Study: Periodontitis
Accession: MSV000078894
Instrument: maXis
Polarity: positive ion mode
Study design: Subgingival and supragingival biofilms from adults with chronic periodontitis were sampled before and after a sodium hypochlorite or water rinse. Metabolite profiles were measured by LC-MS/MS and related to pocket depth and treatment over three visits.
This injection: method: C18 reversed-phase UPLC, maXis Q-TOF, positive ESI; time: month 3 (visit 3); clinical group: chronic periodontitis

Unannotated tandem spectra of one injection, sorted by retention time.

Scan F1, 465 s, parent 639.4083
mz,intensity
156.076,11
184.097,7
186.089,8
199.095,6
200.099,7
223.090,8
227.124,12
287.143,6
347.170,7
350.872,5
375.206,11
391.192,9
396.826,6
410.836,6
419.230,7
428.853,6
446.323,11
446.856,5
464.876,6
465.862,6
466.882,6
479.765,9
495.807,8
513.266,8
514.264,9
553.300,29
554.300,11
555.316,8
568.427,8
637.109,9
637.286,10
637.506,6
639.408,999

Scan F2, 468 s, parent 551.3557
mz,intensity
142.058,41
155.065,21
156.078,35
170.090,34
171.063,16
186.085,63
187.089,31
199.096,19
215.086,29
215.163,27
265.899,25
287.148,16
425.222,43
426.213,35
439.834,25
441.997,24
454.731,27
465.249,49
466.252,37
466.790,18
466.970,24
475.505,25
477.785,24
479.257,17
507.518,45
509.429,24
521.801,16
531.853,28
532.913,24
548.292,27
551.355,999

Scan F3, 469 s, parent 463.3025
mz,intensity
142.052,58
199.095,80
200.112,74
333.365,81
349.867,75
380.370,74
396.063,82
405.223,61
419.175,53
419.501,83
425.173,82
428.839,48
429.853,117
437.188,63
442.187,59
443.152,71
463.300,999

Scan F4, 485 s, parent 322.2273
mz,intensity
112.027,329
130.998,339
134.978,154
134.998,156
146.960,175
149.011,226
165.961,178
167.023,148
181.962,164
214.915,127
216.091,189
217.128,170
252.913,210
267.159,186
270.913,272
277.057,140
285.176,226
285.893,167
286.172,151
289.905,170
290.896,242
298.917,293
299.903,137
302.337,167
303.187,250
304.231,154
308.908,213
322.228,999

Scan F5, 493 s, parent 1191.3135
mz,intensity
270.315,999
271.321,220
272.324,44
301.194,69
922.000,293
923.019,82
991.912,59

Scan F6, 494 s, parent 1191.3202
mz,intensity
270.316,999
271.319,312
272.320,31
922.006,217
923.006,124

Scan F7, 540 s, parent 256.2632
mz,intensity
100.077,56
117.030,59
158.931,52
190.001,79
194.909,48
198.927,47
214.916,104
215.907,61
221.983,57
222.161,58
223.934,59
230.929,53
232.933,54
234.940,99
252.949,53
256.263,999

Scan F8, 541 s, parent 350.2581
mz,intensity
112.027,91
113.026,13
121.032,11
131.000,74
132.006,23
149.013,36
158.064,16
167.029,16
198.971,17
214.907,13
223.051,52
231.143,245
232.145,14
233.133,21
240.144,18
282.903,14
285.852,27
295.195,23
296.201,11
301.088,18
302.108,17
302.892,21
303.215,16
313.203,64
314.215,13
331.217,90
336.889,13
337.400,18
350.258,999

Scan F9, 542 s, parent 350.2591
mz,intensity
112.028,512
112.992,24
113.033,24
114.024,45
121.033,46
131.001,138
149.014,83
223.051,260
224.054,22
231.144,217
232.144,22
295.193,82
297.204,17
302.894,16
307.261,23
313.206,184
313.273,17
331.214,132
332.217,27
350.259,999

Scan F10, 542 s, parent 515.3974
mz,intensity
112.028,363
114.024,35
121.036,54
130.999,40
223.050,134
224.052,32
231.143,217
295.195,79
296.199,55
313.203,78
314.268,40
331.216,129
349.224,31
350.258,999
350.758,671
351.260,190
351.768,81
352.248,47
387.244,78
405.262,56
406.275,45
416.237,43
488.252,31
515.395,140

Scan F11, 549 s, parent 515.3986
mz,intensity
112.028,67
131.000,39
223.050,103
231.144,164
295.195,74
313.206,92
331.216,102
350.259,999
350.760,391
351.260,92
387.242,107
405.250,33
515.396,260

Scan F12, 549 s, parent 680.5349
mz,intensity
231.144,98
350.260,534
350.761,306
351.262,60
353.269,999
354.270,166
387.243,32
515.399,448
515.900,315
516.400,97

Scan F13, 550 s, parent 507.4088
mz,intensity
70.039,51
74.919,52
95.085,41
104.039,80
133.028,42
135.026,50
159.046,61
189.064,53
207.069,195
208.087,84
209.066,90
223.152,51
239.225,83
297.243,49
313.274,130
331.277,62
333.250,85
334.254,87
342.270,999
342.771,827
343.265,220
343.774,184
347.239,70
348.242,42
371.263,454
372.270,123
373.262,123
374.267,41
389.270,119
390.282,85
391.088,51
391.262,50
415.250,60
505.203,52
505.347,46
507.412,145

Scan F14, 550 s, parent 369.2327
mz,intensity
112.028,71
131.001,58
223.049,113
231.141,37
295.196,68
313.205,80
331.216,93
350.259,999
350.760,500
351.262,102
359.262,34

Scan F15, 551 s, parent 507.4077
mz,intensity
95.083,50
104.038,126
189.067,80
207.071,154
208.067,85
209.066,43
223.152,85
239.233,122
279.221,42
280.223,43
297.221,50
312.068,58
313.205,68
313.271,77
325.232,51
331.208,100
331.288,53
335.248,60
341.193,54
342.268,999
342.770,803
343.267,249
343.768,98
347.245,42
359.225,81
371.266,379
372.270,195
373.261,149
374.258,71
389.276,158
390.274,77
391.273,63
431.170,46
438.200,54
447.214,59
507.409,238

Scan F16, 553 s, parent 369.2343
mz,intensity
112.027,62
131.001,84
223.049,87
231.144,63
295.196,59
313.203,117
331.216,122
350.259,999
350.761,450
351.261,115
359.263,52

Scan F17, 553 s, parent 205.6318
mz,intensity
95.083,218
97.097,66
98.975,56
100.996,115
109.101,49
112.987,137
123.115,62
124.126,71
125.135,67
125.979,95
131.002,999
132.004,55
137.131,174
149.011,923
156.052,47
160.101,81
167.025,102
171.950,76
185.117,93
194.125,128
203.127,351

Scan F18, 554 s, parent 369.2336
mz,intensity
112.028,60
131.002,60
223.049,57
295.195,67
313.206,78
331.216,91
350.258,999
350.759,464
351.261,135
359.262,51

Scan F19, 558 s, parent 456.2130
mz,intensity
195.142,63
295.194,346
296.201,74
297.194,95
313.206,729
314.210,201
331.080,55
331.215,769
332.218,173
333.214,88
339.233,87
349.225,107
361.243,57
369.231,181
369.736,45
370.247,58
370.749,57
387.236,82
390.853,39
399.041,62
415.236,999
416.239,314
417.239,115
419.219,55
419.257,58
432.083,61
433.248,274
434.239,90
435.254,49

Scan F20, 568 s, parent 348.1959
mz,intensity
99.002,36
127.004,45
163.113,29
163.946,36
175.028,28
187.107,31
188.130,39
193.037,24
203.143,180
204.152,58
219.173,545
220.179,117
221.178,40
236.110,37
271.915,39
279.090,27
299.901,61
300.879,33
307.255,30
308.216,34
317.144,122
318.147,59
319.157,24
320.904,37
321.238,36
324.232,31
329.894,32
330.384,40
331.223,34
335.153,271
336.162,64
337.169,34
339.212,30
343.158,30
348.196,999

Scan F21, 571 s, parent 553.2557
mz,intensity
138.070,41
339.219,47
357.232,32
376.277,113
376.779,41
385.769,41
419.177,62
420.183,40
505.227,44
510.740,41
551.364,52
553.255,999

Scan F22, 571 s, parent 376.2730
mz,intensity
112.029,205
131.005,127
149.010,75
207.131,89
223.055,111
243.739,96
265.262,64
290.904,65
313.186,70
321.208,126
322.218,89
326.922,96
339.225,287
343.768,121
354.907,74
357.268,164
360.235,89
361.063,111
376.274,999

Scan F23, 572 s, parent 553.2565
mz,intensity
244.143,11
245.151,24
257.243,13
285.108,10
319.202,14
339.225,13
357.236,13
376.262,23
377.273,11
419.182,98
420.185,21
421.199,14
469.040,14
492.881,14
495.255,11
503.807,15
505.194,9
550.623,12
553.255,999

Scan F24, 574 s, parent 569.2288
mz,intensity
223.935,70
244.128,78
276.027,80
294.899,55
321.216,97
339.219,75
357.244,65
411.176,75
467.200,96
469.181,87
472.790,94
474.803,46
496.526,71
511.563,82
569.227,999

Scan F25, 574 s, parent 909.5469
mz,intensity
495.357,65
553.257,999
554.257,493
555.264,259
556.257,32
907.524,47

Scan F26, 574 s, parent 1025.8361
mz,intensity
494.567,999
495.570,265
496.583,78
553.267,51
686.446,55
691.319,88
1025.829,114

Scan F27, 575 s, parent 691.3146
mz,intensity
184.071,118
264.264,80
350.884,73
547.128,49
551.508,37
552.527,55
597.984,49
600.749,36
606.739,47
626.774,31
639.334,30
652.150,31
691.313,999

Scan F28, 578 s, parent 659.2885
mz,intensity
433.175,54
495.267,35
586.731,44
657.441,31
659.287,999

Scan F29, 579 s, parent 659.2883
mz,intensity
137.135,6
391.162,35
452.791,6
474.188,6
474.348,6
486.830,7
495.278,6
522.556,6
525.771,6
538.768,8
546.314,7
563.638,6
597.867,6
614.702,6
616.216,9
638.302,7
659.288,999

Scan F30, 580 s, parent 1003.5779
mz,intensity
367.283,123
659.287,999
660.291,380
661.293,64
677.284,43
828.420,35
1003.576,61

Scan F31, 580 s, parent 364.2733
mz,intensity
112.025,173
123.118,84
131.006,60
147.119,58
149.014,70
154.951,50
173.000,72
210.137,77
223.047,48
298.099,73
300.879,59
308.079,75
309.205,97
319.216,75
327.221,119
328.216,63
345.234,138
346.231,52
356.140,124
364.275,999

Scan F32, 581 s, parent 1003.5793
mz,intensity
367.282,114
368.281,32
659.286,999
659.792,31
660.289,431
661.288,109
665.289,30
674.254,35
828.413,36
1003.582,68

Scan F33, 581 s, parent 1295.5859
mz,intensity
659.288,999
659.363,44
660.288,357
661.294,81
662.297,31
677.293,32
1295.580,105

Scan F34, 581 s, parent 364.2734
mz,intensity
112.027,479
130.994,145
147.117,120
149.018,154
223.045,160
238.153,262
286.933,133
300.879,95
302.887,176
307.090,138
309.213,411
310.202,271
320.754,122
323.227,99
327.221,337
328.224,129
345.231,298
346.245,179
362.244,149
364.273,999

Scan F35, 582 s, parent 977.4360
mz,intensity
337.111,45
337.230,49
338.236,44
339.239,65
339.284,192
581.246,47
637.301,94
638.305,45
658.940,42
659.285,999
659.494,45
660.289,447
661.301,116
666.782,66
677.295,68
806.017,48
826.648,51
828.912,65
932.510,41
974.418,51
974.958,62
975.436,91
975.583,168

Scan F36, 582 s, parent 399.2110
mz,intensity
112.988,74
147.118,195
154.984,86
161.137,59
299.222,72
305.040,130
314.871,70
319.197,54
331.231,65
338.134,72
344.951,52
353.725,53
356.138,251
356.253,70
356.310,75
356.710,72
356.779,78
357.150,102
365.144,578
365.205,75
366.149,85
367.144,119
367.693,69
368.147,72
368.658,62
374.154,136
374.662,65
376.654,426
377.154,132
377.660,77
378.151,65
385.844,83
386.154,165
392.988,54
399.211,999

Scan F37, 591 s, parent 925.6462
mz,intensity
420.007,73
677.983,61
720.126,71
789.983,162
790.993,53
922.005,999
923.015,340
923.520,59
924.005,81
925.640,151

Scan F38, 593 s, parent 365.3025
mz,intensity
149.004,41
214.108,50
217.139,48
257.244,46
294.741,44
295.193,85
296.205,36
299.229,32
300.889,37
313.205,56
331.211,76
339.710,47
356.246,45
365.303,999

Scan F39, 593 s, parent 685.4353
mz,intensity
184.076,110
301.213,84
353.272,60
367.276,50
382.819,57
430.790,61
638.517,61
639.498,80
641.395,61
685.435,999

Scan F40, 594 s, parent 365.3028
mz,intensity
206.101,76
207.015,79
214.106,56
217.148,80
257.247,113
294.226,117
294.737,79
295.186,93
303.242,75
303.750,83
315.240,65
331.230,109
344.698,81
363.249,59
363.279,67
365.302,999
